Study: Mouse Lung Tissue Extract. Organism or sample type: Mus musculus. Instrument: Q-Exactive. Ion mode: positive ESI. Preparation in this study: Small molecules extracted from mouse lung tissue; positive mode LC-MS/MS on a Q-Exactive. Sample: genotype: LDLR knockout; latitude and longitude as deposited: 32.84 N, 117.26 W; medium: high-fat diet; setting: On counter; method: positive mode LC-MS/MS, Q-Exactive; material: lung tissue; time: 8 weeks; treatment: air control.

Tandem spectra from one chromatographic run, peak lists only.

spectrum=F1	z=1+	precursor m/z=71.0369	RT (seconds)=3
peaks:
53.0393,14;
55.0187,43;
55.0547,86;
55.4931,10;
55.5348,8;
57.0580,14;
71.0368,100

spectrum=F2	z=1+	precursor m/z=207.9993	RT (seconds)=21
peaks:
80.9480,34;
82.9451,27;
96.9218,100;
104.1070,89;
105.1105,8;
106.0241,13;
112.8958,31;
134.0191,9;
135.0047,8;
146.9823,10;
148.0449,7;
148.9352,14;
149.9931,19;
150.0158,20;
150.9771,23;
164.9302,7;
184.0127,10;
208.0016,48

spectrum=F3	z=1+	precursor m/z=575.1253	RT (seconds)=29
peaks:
159.0299,4;
174.0389,14;
175.0019,21;
306.0804,9;
307.0432,100;
308.0462,14;
309.0418,6;
485.3033,3

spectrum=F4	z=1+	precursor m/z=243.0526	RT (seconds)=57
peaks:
85.0290,5;
86.0970,5;
98.9843,23;
99.0448,3;
104.1071,100;
105.1114,4;
109.0288,15;
112.0507,69;
113.0349,20;
113.9647,3;
127.0403,4;
128.0721,9;
129.1034,4;
172.9548,5;
185.9616,3;
190.9646,4;
199.9928,3;
203.0556,5

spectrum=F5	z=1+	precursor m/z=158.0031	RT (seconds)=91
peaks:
55.9349,31;
72.9374,11;
78.9973,5;
88.9685,9;
90.9477,12;
97.0077,39;
105.9348,2;
106.9920,34;
107.9504,6;
108.9584,4;
113.9638,30;
125.0027,100;
125.9612,10;
128.9509,35;
131.9745,18;
135.9457,18;
146.9615,31;
153.9560,18

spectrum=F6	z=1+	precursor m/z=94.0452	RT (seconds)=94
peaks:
56.9653,16;
57.0578,9;
58.0658,3;
64.9556,5;
67.0552,10;
71.0294,100;
71.0733,16;
72.0282,13;
72.0813,4;
75.0104,3;
80.0346,29;
81.0337,4;
84.0151,13;
84.0817,2

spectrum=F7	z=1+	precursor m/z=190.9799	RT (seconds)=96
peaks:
56.9653,4;
59.0497,3;
72.0811,12;
101.0432,3;
105.9631,9;
107.9599,4;
116.9663,5;
123.9647,3;
129.9960,18;
133.0653,4;
139.9823,10;
144.1022,12;
146.0285,4;
146.0602,100;
147.0655,3;
167.9770,12;
172.0064,8;
183.9770,3

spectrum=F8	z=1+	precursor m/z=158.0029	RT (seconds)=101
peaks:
55.9349,27;
57.0707,2;
72.9374,9;
78.9972,5;
88.9684,8;
90.9477,9;
97.0077,39;
106.9920,32;
107.9505,5;
108.9584,3;
113.9639,19;
125.0027,100;
125.9612,10;
128.9509,28;
131.9745,11;
135.9456,14;
146.9615,25;
153.9560,11

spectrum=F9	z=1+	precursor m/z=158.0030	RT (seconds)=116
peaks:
55.9349,21;
72.9374,7;
78.9972,6;
88.9685,6;
90.9477,7;
97.0077,41;
106.9920,32;
107.9504,4;
108.9596,3;
113.9639,13;
125.0027,100;
125.9612,8;
128.9509,24;
131.9744,10;
135.9456,14;
146.9615,22;
153.9560,10

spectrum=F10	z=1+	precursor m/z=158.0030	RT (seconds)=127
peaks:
55.9349,21;
57.0707,2;
72.9375,6;
78.9971,7;
88.9684,6;
90.9477,7;
97.0077,40;
106.9920,33;
107.9516,4;
113.9638,13;
125.0027,100;
125.9612,8;
126.0077,2;
128.9509,24;
131.9744,8;
135.9456,13;
146.9615,23;
153.9559,11

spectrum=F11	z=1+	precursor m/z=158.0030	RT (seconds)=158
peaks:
55.9349,23;
69.0706,2;
72.9374,6;
78.9971,6;
88.9685,7;
90.9477,8;
97.0076,40;
106.9920,35;
107.9504,4;
113.9638,12;
117.9608,2;
125.0027,100;
125.9611,7;
128.9509,25;
131.9746,7;
135.9456,14;
146.9615,24;
153.9560,12

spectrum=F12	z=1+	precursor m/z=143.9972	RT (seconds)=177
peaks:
56.9657,2;
62.9295,10;
71.0494,10;
79.0187,3;
81.0337,4;
84.9598,48;
85.0285,4;
97.0077,6;
99.0441,41;
100.1121,9;
102.9703,13;
103.9557,5;
120.0237,4;
120.9810,7;
121.9663,61;
122.0194,100;
127.0391,10;
134.0144,2
